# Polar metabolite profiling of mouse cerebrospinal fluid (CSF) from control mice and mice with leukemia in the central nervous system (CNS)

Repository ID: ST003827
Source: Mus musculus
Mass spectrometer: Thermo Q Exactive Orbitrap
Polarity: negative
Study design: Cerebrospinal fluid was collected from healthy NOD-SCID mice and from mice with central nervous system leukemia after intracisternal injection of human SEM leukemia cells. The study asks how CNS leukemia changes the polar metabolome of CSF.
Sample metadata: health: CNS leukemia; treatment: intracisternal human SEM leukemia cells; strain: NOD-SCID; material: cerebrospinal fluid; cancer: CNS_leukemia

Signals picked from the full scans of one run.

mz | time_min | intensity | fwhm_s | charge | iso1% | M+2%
279.073 | 8.78 | 6.0e5 | 5 | - | - | -
421.063 | 8.78 | 5.8e5 | 5 | - | - | -
315.017 | 8.78 | 5.7e5 | 5 | - | - | -
301.038 | 8.78 | 5.6e5 | 5 | - | - | -
246.033 | 8.78 | 5.4e5 | 5 | - | - | -
244.046 | 8.78 | 5.1e5 | 5 | - | - | -
437.075 | 8.80 | 1.3e6 | 16 | 1 | 9 | -
253.057 | 8.80 | 1.2e6 | 5 | - | - | -
241.036 | 8.80 | 1.1e6 | 16 | - | - | -
423.059 | 8.80 | 9.3e5 | 13 | - | - | -
305.016 | 8.80 | 7.7e5 | 10 | - | - | -
345.046 | 8.80 | 7.7e5 | 10 | - | - | -
391.069 | 8.80 | 7.1e5 | 11 | - | - | -
312.066 | 8.80 | 6.8e5 | 5 | - | - | -
276.073 | 8.80 | 6.2e5 | 5 | - | - | -
319.031 | 8.80 | 6.1e5 | 5 | - | - | -
239.020 | 8.80 | 5.6e5 | 5 | - | - | -
427.074 | 8.83 | 3.5e6 | 11 | - | - | -
134.865 | 8.83 | 1.7e6 | 19 | - | - | -
134.988 | 8.83 | 9.9e5 | 17 | - | - | -
420.059 | 8.83 | 8.3e5 | 10 | - | - | -
246.057 | 8.83 | 6.3e5 | 5 | - | - | -
332.068 | 8.83 | 5.2e5 | 5 | - | - | -
349.059 | 8.83 | 5.0e5 | 8 | - | - | -
148.022 | 8.85 | 2.9e6 | 13 | - | - | -
333.064 | 8.85 | 2.1e6 | 12 | - | - | -
172.025 | 8.85 | 1.9e6 | 10 | - | - | -
355.052 | 8.85 | 1.9e6 | 8 | - | - | -
365.043 | 8.85 | 1.6e6 | 10 | 1 | 34 | -
202.036 | 8.85 | 1.4e6 | 14 | - | - | -
422.004 | 8.85 | 1.3e6 | 10 | - | - | -
344.031 | 8.85 | 1.3e6 | 10 | - | - | -
307.056 | 8.85 | 1.2e6 | 8 | - | - | -
431.064 | 8.85 | 6.4e5 | 8 | - | - | -
417.048 | 8.85 | 5.5e5 | 5 | - | - | -
377.017 | 8.85 | 5.4e5 | 5 | - | - | -
315.017 | 8.85 | 5.3e5 | 5 | - | - | -
344.076 | 8.85 | 5.1e5 | 5 | - | - | -
487.094 | 8.85 | 4.8e5 | 5 | - | - | -
315.093 | 8.85 | 4.6e5 | 5 | - | - | -
214.997 | 8.88 | 4.3e6 | 13 | - | - | -
220.046 | 8.88 | 3.7e6 | 8 | - | - | -
196.025 | 8.88 | 3.4e6 | 9 | - | - | -
201.041 | 8.88 | 3.3e6 | 9 | - | - | -
378.037 | 8.88 | 2.7e6 | 6 | - | - | -
154.993 | 8.88 | 2.5e6 | 29 | - | - | -
361.022 | 8.88 | 2.5e6 | 8 | - | - | -
275.041 | 8.88 | 2.4e6 | 24 | 1 | 25 | -
319.048 | 8.88 | 2.4e6 | 6 | 1 | 17 | -
586.993 | 8.88 | 2.1e6 | 4 | - | - | -
500.126 | 8.88 | 2.1e6 | 7 | - | - | -
216.993 | 8.88 | 1.7e6 | 13 | - | - | -
333.027 | 8.88 | 1.6e6 | 7 | - | - | -
144.993 | 8.88 | 1.5e6 | 6 | - | - | -
515.089 | 8.88 | 1.5e6 | 10 | - | - | -
163.073 | 8.88 | 1.5e6 | 9 | - | - | -
350.042 | 8.88 | 1.5e6 | 7 | - | - | -
184.025 | 8.88 | 1.3e6 | 29 | - | - | -
145.029 | 8.88 | 1.3e6 | 6 | - | - | -
372.050 | 8.88 | 1.2e6 | 8 | - | - | -
222.992 | 8.88 | 1.1e6 | 4 | - | - | -
369.047 | 8.88 | 1.0e6 | 14 | - | - | -
485.079 | 8.88 | 1.0e6 | 13 | - | - | -
322.085 | 8.88 | 8.4e5 | 5 | - | - | -
360.026 | 8.88 | 8.1e5 | 5 | - | - | -
493.065 | 8.88 | 8.0e5 | 10 | - | - | -
322.047 | 8.88 | 7.8e5 | 8 | - | - | -
477.070 | 8.88 | 7.2e5 | 5 | - | - | -
439.074 | 8.88 | 7.0e5 | 11 | - | - | -
523.076 | 8.88 | 6.4e5 | 10 | - | - | -
376.089 | 8.88 | 5.3e5 | 5 | - | - | -
491.086 | 8.88 | 5.0e5 | 6 | - | - | -
423.090 | 8.90 | 2.1e6 | 7 | 1 | 28 | -
429.089 | 8.90 | 1.3e6 | 9 | 1 | 9 | -
88.988 | 8.91 | 5.0e6 | 97 | - | - | -
185.004 | 8.91 | 3.9e6 | 33 | - | - | -
323.043 | 8.91 | 3.2e6 | 9 | 1 | 19 | -
135.025 | 8.91 | 2.6e6 | 16 | - | - | -
195.811 | 8.91 | 1.9e6 | 9 | - | - | -
283.023 | 8.91 | 1.7e6 | 9 | - | - | -
343.052 | 8.91 | 1.2e6 | 11 | - | - | -
395.064 | 8.91 | 1.1e6 | 5 | - | - | -
160.842 | 8.91 | 1.1e6 | 11 | - | - | -
412.074 | 8.91 | 5.9e5 | 8 | - | - | -
250.057 | 8.91 | 4.8e5 | 5 | - | - | -
303.053 | 8.91 | 4.7e5 | 5 | - | - | -
371.047 | 8.93 | 5.6e6 | 9 | - | - | -
75.009 | 8.93 | 5.6e6 | 8 | - | - | -
409.080 | 8.93 | 2.9e6 | 22 | 1 | 23 | -
197.022 | 8.93 | 2.2e6 | 25 | - | - | -
197.808 | 8.93 | 2.1e6 | 11 | - | - | -
341.037 | 8.93 | 1.6e6 | 10 | - | - | -
111.009 | 8.93 | 1.5e6 | 14 | - | - | -
312.066 | 8.93 | 1.5e6 | 13 | - | - | -
130.062 | 8.93 | 1.5e6 | 14 | - | - | -
309.102 | 8.93 | 1.3e6 | 11 | - | - | -
188.020 | 8.93 | 8.8e5 | 13 | - | - | -
253.057 | 8.93 | 8.4e5 | 5 | - | - | -
255.992 | 8.93 | 8.2e5 | 10 | - | - | -
249.042 | 8.93 | 6.4e5 | 8 | - | - | -
393.079 | 8.93 | 6.0e5 | 11 | - | - | -
417.068 | 8.93 | 6.0e5 | 5 | - | - | -
199.991 | 8.93 | 5.6e5 | 6 | - | - | -
486.110 | 8.93 | 5.6e5 | 13 | - | - | -
387.078 | 8.93 | 5.6e5 | 8 | - | - | -
277.944 | 8.93 | 5.4e5 | 5 | - | - | -
383.063 | 8.93 | 4.9e5 | 6 | - | - | -
298.057 | 8.93 | 4.8e5 | 11 | - | - | -
223.046 | 8.95 | 1.2e6 | 19 | - | - | -
275.092 | 8.95 | 4.7e5 | 10 | - | - | -
338.063 | 8.96 | 4.4e6 | 20 | - | - | -
357.068 | 8.96 | 4.4e6 | 10 | 1 | 10 | -
331.073 | 8.96 | 2.7e6 | 19 | 1 | 17 | -
168.012 | 8.96 | 1.7e6 | 11 | - | - | -
165.029 | 8.96 | 1.7e6 | 8 | - | - | -
391.089 | 8.96 | 1.6e6 | 13 | - | - | -
439.149 | 8.96 | 1.6e6 | 11 | - | - | -
359.047 | 8.96 | 1.5e6 | 15 | - | - | -
154.062 | 8.96 | 1.0e6 | 6 | - | - | -
302.052 | 8.96 | 1.0e6 | 19 | - | - | -
246.062 | 8.96 | 9.7e5 | 13 | - | - | -
130.015 | 8.96 | 9.6e5 | 62 | - | - | -
321.001 | 8.96 | 8.8e5 | 12 | - | - | -
363.094 | 8.96 | 8.3e5 | 6 | - | - | -
279.072 | 8.96 | 7.8e5 | 6 | - | - | -
381.014 | 8.96 | 7.7e5 | 6 | - | - | -
108.992 | 8.96 | 6.1e5 | 10 | - | - | -
261.025 | 8.96 | 6.0e5 | 5 | - | - | -
405.083 | 8.96 | 5.3e5 | 8 | - | - | -
586.993 | 8.98 | 1.9e6 | 4 | 1 | 26 | -
276.987 | 8.98 | 7.7e5 | 3 | - | - | -
165.047 | 8.99 | 4.2e6 | 13 | - | - | -
353.071 | 8.99 | 2.8e6 | 13 | - | - | -
222.999 | 8.99 | 2.8e6 | 3 | - | - | -
165.050 | 8.99 | 2.6e6 | 10 | - | - | -
327.057 | 8.99 | 2.1e6 | 10 | - | - | -
164.985 | 8.99 | 1.7e6 | 13 | - | - | -
362.993 | 8.99 | 1.5e6 | 5 | - | - | -
155.035 | 8.99 | 1.4e6 | 41 | - | - | -
215.056 | 8.99 | 1.2e6 | 14 | - | - | -
215.022 | 8.99 | 1.2e6 | 14 | - | - | -
136.994 | 8.99 | 1.1e6 | 92 | - | - | -
233.030 | 8.99 | 1.0e6 | 10 | - | - | -
354.093 | 8.99 | 1.0e6 | 16 | - | - | -
426.938 | 8.99 | 9.3e5 | 3 | - | - | -
396.025 | 8.99 | 8.9e5 | 11 | - | - | -
269.014 | 8.99 | 7.7e5 | 17 | - | - | -
274.057 | 8.99 | 7.6e5 | 11 | - | - | -
118.999 | 8.99 | 7.5e5 | 41 | - | - | -
371.029 | 8.99 | 7.4e5 | 14 | - | - | -
275.013 | 8.99 | 6.8e5 | 5 | - | - | -
397.110 | 8.99 | 6.7e5 | 8 | - | - | -
344.008 | 8.99 | 5.9e5 | 11 | - | - | -
387.025 | 8.99 | 5.8e5 | 8 | - | - | -
374.047 | 8.99 | 5.6e5 | 10 | - | - | -
272.041 | 8.99 | 5.5e5 | 10 | - | - | -
371.019 | 8.99 | 5.5e5 | 10 | - | - | -
357.094 | 8.99 | 5.0e5 | 11 | - | - | -
449.094 | 8.99 | 5.0e5 | 5 | - | - | -
369.085 | 9.01 | 3.2e6 | 13 | - | - | -
273.073 | 9.01 | 5.9e5 | 10 | - | - | -
403.089 | 9.01 | 5.4e5 | 21 | - | - | -
329.073 | 9.01 | 2.6e6 | 10 | 1 | 14 | -
355.034 | 9.01 | 2.5e6 | 8 | - | - | -
367.033 | 9.01 | 1.0e6 | 21 | - | - | -
483.116 | 9.01 | 7.8e5 | 16 | - | - | -
352.069 | 9.01 | 7.5e5 | 17 | - | - | -
236.078 | 9.01 | 7.5e5 | 7 | - | - | -
451.090 | 9.01 | 7.4e5 | 20 | - | - | -
338.099 | 9.01 | 7.1e5 | 14 | - | - | -
232.046 | 9.01 | 5.8e5 | 15 | - | - | -
295.067 | 9.01 | 5.8e5 | 21 | - | - | -
127.040 | 9.01 | 5.7e5 | 6 | - | - | -
315.094 | 9.01 | 5.6e5 | 5 | - | - | -
465.088 | 9.01 | 5.4e5 | 5 | - | - | -
344.046 | 9.01 | 5.4e5 | 3 | - | - | -
273.025 | 9.01 | 4.9e5 | 10 | - | - | -
522.976 | 9.01 | 4.8e5 | 8 | - | - | -
287.041 | 9.03 | 3.9e6 | 13 | - | - | -
535.097 | 9.03 | 7.0e5 | 8 | - | - | -
345.068 | 9.04 | 4.1e6 | 11 | 1 | 11 | -
373.045 | 9.04 | 3.5e6 | 9 | - | - | -
193.035 | 9.04 | 2.2e6 | 14 | - | - | -
320.062 | 9.04 | 1.5e6 | 17 | - | - | -
419.083 | 9.04 | 1.5e6 | 10 | - | - | -
377.073 | 9.04 | 1.4e6 | 17 | - | - | -
165.053 | 9.04 | 1.4e6 | 10 | - | - | -
88.012 | 9.04 | 1.3e6 | 24 | - | - | -
368.089 | 9.04 | 1.2e6 | 8 | - | - | -
369.014 | 9.04 | 1.1e6 | 8 | - | - | -
365.073 | 9.04 | 8.3e5 | 5 | - | - | -
128.007 | 9.04 | 7.8e5 | 6 | - | - | -
84.770 | 9.04 | 7.5e5 | 10 | - | - | -
325.998 | 9.04 | 7.3e5 | 14 | - | - | -
351.056 | 9.04 | 6.8e5 | 17 | - | - | -
276.072 | 9.04 | 6.5e5 | 16 | - | - | -
370.088 | 9.04 | 5.9e5 | 10 | - | - | -
267.072 | 9.04 | 5.8e5 | 8 | - | - | -
258.062 | 9.04 | 5.2e5 | 5 | - | - | -
284.041 | 9.04 | 5.2e5 | 13 | - | - | -
